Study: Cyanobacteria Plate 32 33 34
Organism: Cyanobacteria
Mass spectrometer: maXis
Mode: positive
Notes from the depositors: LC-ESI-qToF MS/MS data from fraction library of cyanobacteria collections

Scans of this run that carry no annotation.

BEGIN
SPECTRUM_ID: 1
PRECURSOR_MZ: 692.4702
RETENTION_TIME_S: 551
Peak m/z,abundance
692.4709,999
200.1640,98
201.1680,44
689.5099,44
690.4341,29
370.2160,16
689.3741,16
671.4807,15
202.1686,15
689.4404,13
547.8741,13
266.1708,13
357.2353,12
627.3792,12
END

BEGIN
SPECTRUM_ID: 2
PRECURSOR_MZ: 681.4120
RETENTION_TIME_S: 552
Peak m/z,abundance
681.4118,999
527.3001,95
147.1162,85
608.4105,84
603.3803,81
679.4648,80
621.4023,77
679.4044,74
678.4373,64
467.2831,64
206.1082,59
345.1966,55
275.1977,51
433.2648,50
END

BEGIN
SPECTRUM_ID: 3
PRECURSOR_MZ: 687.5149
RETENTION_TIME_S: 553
Peak m/z,abundance
200.1645,999
670.4852,219
687.5120,145
201.1682,120
671.4937,96
685.4218,41
156.1360,41
144.1023,37
672.5014,28
684.5541,26
673.4860,26
685.3576,23
477.2322,22
211.1348,21
END

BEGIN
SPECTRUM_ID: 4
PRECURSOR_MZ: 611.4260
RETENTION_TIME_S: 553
Peak m/z,abundance
609.4106,999
611.4246,819
315.1941,162
317.2083,100
275.1965,78
608.3998,77
299.1994,71
143.0829,55
316.1934,50
161.1341,45
205.1206,44
593.3980,42
135.0810,40
266.1757,40
END

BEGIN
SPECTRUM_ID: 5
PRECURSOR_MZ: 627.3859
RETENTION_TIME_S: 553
Peak m/z,abundance
624.2872,999
627.3841,957
625.2916,490
546.2568,467
547.2609,284
574.2504,195
575.2525,135
607.2783,125
625.4084,123
606.2771,93
609.4885,84
624.3961,79
452.2151,70
605.2739,68
END

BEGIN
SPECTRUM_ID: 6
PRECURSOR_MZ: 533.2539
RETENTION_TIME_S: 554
Peak m/z,abundance
533.2531,999
505.2544,141
515.2428,114
516.2551,112
531.4023,70
461.2631,66
475.2386,62
490.2256,60
500.2129,59
504.2133,59
221.1105,54
530.4044,50
501.2173,45
489.2577,43
END

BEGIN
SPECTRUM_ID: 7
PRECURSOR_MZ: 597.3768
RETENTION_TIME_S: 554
Peak m/z,abundance
597.3759,999
157.1006,97
595.3929,89
147.1161,78
159.1184,78
131.0824,74
155.1069,73
577.4550,72
265.1748,70
105.0693,70
207.1305,66
147.0796,65
275.1981,64
197.1305,63
END

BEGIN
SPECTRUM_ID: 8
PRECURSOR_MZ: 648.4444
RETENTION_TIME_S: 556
Peak m/z,abundance
648.4451,999
646.2661,28
200.1640,25
201.1664,21
202.1697,15
645.2634,13
645.4941,13
238.1395,12
326.1895,10
475.3121,10
414.2435,10
646.4870,10
398.2451,10
336.3236,9
END

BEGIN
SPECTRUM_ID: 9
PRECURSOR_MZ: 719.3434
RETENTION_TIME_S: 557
Peak m/z,abundance
719.3431,999
575.2629,712
473.2312,352
515.2432,337
459.2168,234
474.2350,228
576.2689,223
547.2666,163
516.2502,144
487.2511,111
701.3381,105
717.4602,104
169.1694,91
488.2435,87
END

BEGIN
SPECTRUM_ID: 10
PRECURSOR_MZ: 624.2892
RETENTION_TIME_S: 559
Peak m/z,abundance
622.0284,999
200.1645,427
545.2537,419
624.2869,368
546.2562,190
621.3896,149
540.0011,146
605.2734,117
573.2479,111
606.2714,109
393.9732,103
574.2496,98
277.2185,90
265.1843,78
END

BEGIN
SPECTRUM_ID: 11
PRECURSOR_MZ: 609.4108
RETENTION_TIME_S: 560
Peak m/z,abundance
609.4115,999
317.2082,377
403.2468,333
607.4000,175
231.0654,144
318.2103,131
404.2467,85
607.2542,69
107.0847,55
133.1000,53
315.1906,51
277.2076,49
319.2187,47
405.2507,45
END

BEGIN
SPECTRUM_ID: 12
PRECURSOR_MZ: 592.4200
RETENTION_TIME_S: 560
Peak m/z,abundance
265.1803,999
135.0803,587
275.2003,201
223.1324,187
266.1828,163
589.4538,145
149.0959,135
277.1800,133
175.1139,120
136.0866,93
131.1064,80
147.0875,73
159.1149,72
489.3181,72
END

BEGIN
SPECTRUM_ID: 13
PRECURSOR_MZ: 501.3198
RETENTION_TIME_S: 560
Peak m/z,abundance
265.1796,999
135.0806,523
266.1814,278
223.1331,214
149.0956,200
277.1797,182
173.0985,154
263.1636,130
499.3967,126
107.0491,126
175.1134,122
147.0813,103
209.1175,91
278.1820,75
END

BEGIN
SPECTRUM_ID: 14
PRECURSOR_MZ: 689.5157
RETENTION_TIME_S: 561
Peak m/z,abundance
689.5161,999
206.1029,100
383.2814,84
687.4949,75
670.4814,72
687.4412,63
363.2417,63
173.1135,57
173.1319,57
135.0827,55
175.0980,55
353.3045,54
172.1150,52
145.0659,49
END

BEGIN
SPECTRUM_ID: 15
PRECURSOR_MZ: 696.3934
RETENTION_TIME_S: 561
Peak m/z,abundance
491.2979,999
696.3926,759
492.3011,244
493.3064,54
431.2755,45
523.2697,38
155.0679,36
228.1479,27
173.0537,25
524.2703,23
403.2477,22
END

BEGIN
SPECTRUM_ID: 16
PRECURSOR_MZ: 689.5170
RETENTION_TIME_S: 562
Peak m/z,abundance
689.5168,999
206.1030,535
383.2781,499
363.2529,394
172.1149,185
271.1523,181
319.2256,161
175.0947,139
364.2534,126
165.0924,117
131.0703,106
384.2827,82
200.1615,76
247.2054,76
END

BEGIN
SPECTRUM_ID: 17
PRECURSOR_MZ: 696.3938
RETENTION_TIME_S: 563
Peak m/z,abundance
491.2985,999
696.3933,751
492.3011,305
493.3044,45
228.1475,41
523.2662,36
199.0950,22
405.2616,20
END

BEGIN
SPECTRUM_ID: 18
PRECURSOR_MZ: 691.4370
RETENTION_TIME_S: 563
Peak m/z,abundance
689.5137,999
206.1029,887
491.2971,617
363.2521,556
175.0969,415
319.2248,326
383.2775,299
364.2544,236
131.0697,193
207.1053,186
165.0896,173
271.1534,157
469.3129,142
172.1158,128
END

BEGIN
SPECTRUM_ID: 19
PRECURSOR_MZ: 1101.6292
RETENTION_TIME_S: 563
Peak m/z,abundance
265.1794,999
135.0804,703
325.1803,605
309.2060,559
549.3206,273
877.4846,209
266.1839,195
173.0954,183
593.3492,178
833.4606,162
878.4896,161
326.1834,153
1101.6288,138
609.3183,132
END

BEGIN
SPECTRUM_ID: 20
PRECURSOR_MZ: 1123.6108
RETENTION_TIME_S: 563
Peak m/z,abundance
1123.6123,999
265.1784,154
135.0799,136
325.1785,85
173.0944,78
309.2061,73
549.3195,56
327.1900,51
310.2104,50
1121.6733,48
1119.6531,44
593.3480,44
174.0998,38
610.3304,36
END

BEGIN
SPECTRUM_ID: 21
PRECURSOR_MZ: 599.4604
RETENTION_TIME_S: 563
Peak m/z,abundance
200.1647,999
582.4354,336
583.4369,199
201.1685,109
156.1370,77
597.3731,76
599.4534,54
144.1010,51
303.2253,43
584.4423,33
597.4325,30
277.2167,29
207.1171,24
129.0665,23
END

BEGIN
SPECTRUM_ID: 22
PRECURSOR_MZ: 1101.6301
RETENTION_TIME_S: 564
Peak m/z,abundance
265.1796,999
325.1800,682
135.0808,512
309.2056,305
173.0956,264
549.3196,260
593.3483,216
877.4905,205
609.3210,181
266.1833,177
209.1177,161
191.1044,151
1101.6302,120
550.3243,111
END

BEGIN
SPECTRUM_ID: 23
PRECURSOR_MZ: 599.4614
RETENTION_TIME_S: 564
Peak m/z,abundance
200.1638,999
582.4376,372
583.4418,171
201.1680,117
156.1412,87
597.3834,41
144.1013,37
582.5583,32
599.4626,31
119.0845,29
171.1167,28
145.1027,26
155.0873,25
129.0713,25
END

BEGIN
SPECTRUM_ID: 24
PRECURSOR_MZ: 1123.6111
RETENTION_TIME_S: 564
Peak m/z,abundance
1123.6077,999
325.1791,144
135.0793,139
136.0822,120
265.1852,108
878.4957,92
549.3124,85
266.1831,83
326.1815,72
173.0971,70
253.1401,69
549.4292,68
310.2053,61
655.4205,60
END

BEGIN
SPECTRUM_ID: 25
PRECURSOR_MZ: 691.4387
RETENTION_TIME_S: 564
Peak m/z,abundance
689.5149,999
491.2968,492
175.0972,421
363.2533,267
206.1039,218
319.2268,209
219.1203,197
131.0702,178
237.1348,141
380.1892,127
383.2825,116
176.1024,87
336.1657,78
163.1107,77
END

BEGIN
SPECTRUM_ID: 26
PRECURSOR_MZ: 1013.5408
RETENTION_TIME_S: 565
Peak m/z,abundance
325.1801,999
209.1173,898
265.1793,680
135.0807,599
326.1833,212
1013.5423,211
327.1934,208
221.1177,193
147.0800,148
266.1812,144
107.0508,119
173.0969,116
609.3192,111
136.0839,106
END

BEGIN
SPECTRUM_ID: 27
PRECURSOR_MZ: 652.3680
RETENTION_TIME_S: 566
Peak m/z,abundance
447.2717,999
652.3693,923
448.2737,305
155.0666,56
479.2407,50
387.2506,47
649.4510,37
423.3422,35
449.2804,33
228.1479,31
359.2172,28
650.4435,26
361.2338,24
343.2224,24
END

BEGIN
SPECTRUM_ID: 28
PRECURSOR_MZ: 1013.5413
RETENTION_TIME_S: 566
Peak m/z,abundance
325.1795,999
209.1171,835
135.0805,742
265.1800,695
221.1180,338
326.1820,230
173.0955,203
1013.5388,198
210.1214,136
549.3178,125
790.4063,105
327.1935,102
610.3210,102
133.0629,97
END

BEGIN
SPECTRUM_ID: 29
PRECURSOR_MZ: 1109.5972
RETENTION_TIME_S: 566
Peak m/z,abundance
1109.5959,999
209.1180,308
135.0814,282
265.1831,238
325.1846,169
221.1174,107
210.1189,99
1014.5342,95
136.0807,85
1105.6437,74
610.3243,67
326.1856,67
327.1964,66
609.3105,65
END

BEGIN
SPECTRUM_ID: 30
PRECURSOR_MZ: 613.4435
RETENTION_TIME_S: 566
Peak m/z,abundance
613.4407,999
611.4286,371
321.2357,143
610.4089,122
315.1918,101
333.1956,87
145.0995,85
171.1371,82
183.1160,82
595.4863,70
318.2154,66
611.3516,63
223.1519,54
109.1000,51
END

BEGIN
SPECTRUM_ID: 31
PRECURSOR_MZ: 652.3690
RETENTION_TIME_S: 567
Peak m/z,abundance
447.2729,999
652.3688,731
448.2766,207
449.2780,45
479.2462,38
199.0929,36
423.3441,28
END

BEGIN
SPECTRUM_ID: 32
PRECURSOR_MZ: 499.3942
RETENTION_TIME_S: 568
Peak m/z,abundance
499.3949,999
265.1768,65
215.1403,52
END

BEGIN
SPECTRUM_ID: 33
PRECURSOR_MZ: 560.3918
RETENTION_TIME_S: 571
Peak m/z,abundance
560.3910,999
557.4379,41
135.0804,40
223.1268,39
172.1141,36
541.4163,35
200.1591,34
488.3117,33
448.2619,29
213.0867,25
149.0998,24
149.1311,23
275.2040,22
249.1160,21
END

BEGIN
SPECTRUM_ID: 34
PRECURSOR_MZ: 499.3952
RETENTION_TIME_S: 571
Peak m/z,abundance
499.3943,999
265.1776,59
173.1001,50
496.5707,50
171.0876,44
186.1151,44
END

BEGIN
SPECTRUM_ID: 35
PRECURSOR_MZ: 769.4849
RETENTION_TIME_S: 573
Peak m/z,abundance
769.4856,999
233.1530,264
234.1565,208
765.5322,100
277.1787,90
173.1150,77
766.4515,54
766.5186,52
549.3590,51
764.5455,46
767.5262,45
175.1337,44
278.1818,41
539.3574,33
END

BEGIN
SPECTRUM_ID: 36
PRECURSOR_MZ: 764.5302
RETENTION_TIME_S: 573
Peak m/z,abundance
233.1539,999
764.5295,298
277.1799,187
234.1567,141
278.1902,38
217.1202,32
275.1964,30
607.4012,28
235.1617,24
185.1225,24
321.2163,23
761.4906,22
724.4917,22
643.4166,21
END

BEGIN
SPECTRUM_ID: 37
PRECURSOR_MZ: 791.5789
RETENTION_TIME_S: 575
Peak m/z,abundance
216.1414,999
791.5790,231
217.1448,169
175.1342,43
218.1415,43
563.3665,37
215.1361,35
607.3839,34
277.2126,34
117.0898,30
135.0809,28
767.5032,28
724.5200,28
233.1797,26
END

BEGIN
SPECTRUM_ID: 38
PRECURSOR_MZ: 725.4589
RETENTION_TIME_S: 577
Peak m/z,abundance
725.4591,999
234.1574,60
233.1524,36
722.5078,30
721.5030,28
277.1802,25
278.1847,20
563.3785,18
117.0897,17
172.1156,16
173.1359,16
723.5230,15
663.4256,15
709.4499,14
END

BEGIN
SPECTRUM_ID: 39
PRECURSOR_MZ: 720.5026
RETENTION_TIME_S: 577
Peak m/z,abundance
233.1535,999
720.5030,429
277.1783,204
234.1563,128
575.2605,64
576.2639,50
278.1863,49
235.1584,43
135.0780,28
101.0589,28
217.1206,27
159.0850,26
717.4637,25
474.2325,25
END

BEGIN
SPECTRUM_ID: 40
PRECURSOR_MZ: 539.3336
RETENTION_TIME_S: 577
Peak m/z,abundance
539.3342,999
155.0852,92
537.3824,81
91.0560,80
199.1407,76
173.1327,75
277.2198,74
129.0738,55
137.0990,48
END

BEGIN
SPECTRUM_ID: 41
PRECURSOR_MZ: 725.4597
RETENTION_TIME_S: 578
Peak m/z,abundance
725.4603,999
233.1518,89
219.1582,45
367.3192,41
721.5056,40
722.5018,37
722.9645,36
175.1300,33
234.1570,31
277.1808,31
709.4613,29
549.3691,28
225.1613,27
607.4106,27
END

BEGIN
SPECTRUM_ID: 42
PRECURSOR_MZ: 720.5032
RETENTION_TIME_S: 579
Peak m/z,abundance
233.1531,999
720.4998,495
277.1812,248
234.1550,151
161.1187,74
717.4708,66
575.2643,58
717.3594,58
507.3507,51
539.3383,46
175.1301,45
237.1643,44
576.2755,42
135.1224,39
END

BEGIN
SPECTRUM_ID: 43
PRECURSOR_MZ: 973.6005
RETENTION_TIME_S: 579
Peak m/z,abundance
629.2721,999
630.2734,342
631.2815,142
417.2515,67
311.2007,56
607.3896,50
607.2890,49
193.0139,39
315.1917,39
END

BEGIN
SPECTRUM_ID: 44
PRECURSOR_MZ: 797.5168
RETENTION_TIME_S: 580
Peak m/z,abundance
797.5163,999
219.1742,122
793.5624,88
794.5631,73
220.1754,52
622.4213,38
115.0771,34
233.1740,29
482.3102,29
266.1758,29
305.2117,27
563.3592,27
163.1133,26
550.3598,26
END

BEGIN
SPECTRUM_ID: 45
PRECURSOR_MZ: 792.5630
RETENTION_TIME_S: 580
Peak m/z,abundance
792.5605,999
219.1743,884
249.1485,387
163.1131,243
220.1774,241
305.2094,175
233.1902,83
277.2137,79
193.0851,69
505.3296,64
250.1507,58
175.0738,54
165.0898,52
243.1546,49
END

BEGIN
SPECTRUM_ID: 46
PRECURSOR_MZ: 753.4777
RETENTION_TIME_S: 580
Peak m/z,abundance
753.4763,999
563.3545,342
537.3385,332
218.1386,178
216.1435,158
564.3581,114
538.3408,103
565.3534,55
375.2395,51
115.0753,49
749.5154,49
751.5159,47
735.4904,46
160.0784,46
END

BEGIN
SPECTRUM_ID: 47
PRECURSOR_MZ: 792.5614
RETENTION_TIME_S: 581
Peak m/z,abundance
219.1742,999
792.5624,625
249.1487,402
305.2106,256
163.1118,207
220.1782,170
233.1882,137
277.2154,106
306.2165,68
216.1410,68
165.0911,65
219.1029,57
250.1518,54
147.0799,54
END

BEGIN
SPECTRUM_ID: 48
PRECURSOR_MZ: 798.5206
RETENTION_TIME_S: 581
Peak m/z,abundance
798.5214,999
447.2961,86
781.5233,77
795.5415,73
173.1183,72
389.2518,63
782.5404,60
223.0912,59
179.1143,56
795.4987,55
115.0743,53
143.1045,53
341.2065,53
621.4114,50
END

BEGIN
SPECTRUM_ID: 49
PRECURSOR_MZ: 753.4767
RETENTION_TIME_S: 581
Peak m/z,abundance
753.4794,999
563.3575,516
537.3402,239
217.1483,227
538.3440,217
218.1378,195
159.1205,170
751.4691,158
750.5660,153
173.1171,152
216.1425,148
564.3528,131
135.0802,128
638.4126,121
END

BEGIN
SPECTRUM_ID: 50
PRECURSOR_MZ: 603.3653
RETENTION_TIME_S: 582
Peak m/z,abundance
601.4650,999
603.3665,567
547.2701,561
433.2380,126
157.0995,122
289.1788,119
601.3652,116
460.2263,103
568.4178,99
461.2268,99
181.1253,90
473.2354,90
567.4095,87
133.0991,84
END

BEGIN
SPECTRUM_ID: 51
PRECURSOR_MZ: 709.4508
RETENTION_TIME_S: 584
Peak m/z,abundance
709.4507,999
493.3144,620
519.3294,517
494.3165,209
520.3339,155
216.1408,113
218.1385,95
217.1445,60
495.3186,34
521.3329,28
648.4443,23
219.1400,23
493.3830,17
END

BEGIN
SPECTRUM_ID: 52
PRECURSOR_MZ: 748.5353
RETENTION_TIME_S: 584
Peak m/z,abundance
219.1747,999
748.5355,736
249.1483,248
163.1122,208
220.1780,145
305.2121,104
216.1413,98
193.0875,80
233.1895,69
250.1517,66
277.2161,63
306.2173,40
164.1127,32
175.0771,29
END

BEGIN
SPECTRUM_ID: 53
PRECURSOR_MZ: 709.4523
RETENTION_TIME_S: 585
Peak m/z,abundance
709.4511,999
493.3138,680
519.3303,415
520.3334,182
494.3164,176
216.1408,88
218.1386,81
217.1444,62
219.1397,36
495.3197,28
521.3354,28
END

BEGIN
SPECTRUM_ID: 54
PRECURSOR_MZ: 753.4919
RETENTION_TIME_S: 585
Peak m/z,abundance
753.4926,999
219.1749,51
220.1774,38
749.5368,37
750.5394,22
163.1122,11
751.5507,11
305.2111,10
250.1500,10
306.2133,9
249.1501,9
175.0965,9
193.0852,8
147.0788,7
END

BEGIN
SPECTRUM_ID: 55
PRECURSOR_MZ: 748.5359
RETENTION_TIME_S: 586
Peak m/z,abundance
219.1749,999
748.5355,860
249.1488,365
163.1116,240
305.2117,184
220.1775,141
233.1896,96
216.1413,87
193.0863,75
175.0975,70
250.1515,59
277.2136,51
165.0908,41
219.1189,39
END

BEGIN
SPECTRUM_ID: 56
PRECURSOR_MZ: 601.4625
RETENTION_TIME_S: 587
Peak m/z,abundance
601.4633,999
599.4233,95
275.1961,78
179.0872,69
145.1028,65
109.1020,65
133.1016,62
125.0591,61
207.1391,61
485.3635,60
209.1261,59
311.2326,59
159.0791,57
185.1329,55
END

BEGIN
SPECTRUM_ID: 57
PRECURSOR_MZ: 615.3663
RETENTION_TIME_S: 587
Peak m/z,abundance
615.3656,999
612.4385,116
613.4466,113
133.1045,103
315.1925,75
329.2422,71
579.3986,68
169.1063,59
613.3827,58
201.1660,55
END

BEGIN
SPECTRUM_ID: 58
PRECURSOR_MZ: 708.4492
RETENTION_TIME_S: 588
Peak m/z,abundance
708.4474,999
493.3122,277
519.3290,225
216.1421,205
218.1368,155
520.3360,88
217.1460,76
704.5279,70
494.3186,66
219.1733,43
220.1775,35
705.5162,35
179.1137,32
706.5221,29
END

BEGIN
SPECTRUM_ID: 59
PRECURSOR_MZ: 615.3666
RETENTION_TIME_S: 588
Peak m/z,abundance
615.3671,999
613.4413,120
275.2021,105
313.1990,58
613.3784,55
131.0843,41
149.0966,37
145.0998,37
449.2633,34
329.2380,32
612.4362,32
END

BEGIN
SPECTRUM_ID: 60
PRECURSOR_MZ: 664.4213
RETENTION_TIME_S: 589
Peak m/z,abundance
664.4217,999
449.2877,366
475.3039,281
450.2901,122
216.1402,104
476.3058,97
217.1452,71
218.1376,68
219.1416,32
545.3432,27
451.2939,21
644.4424,20
604.4022,19
606.3684,19
END
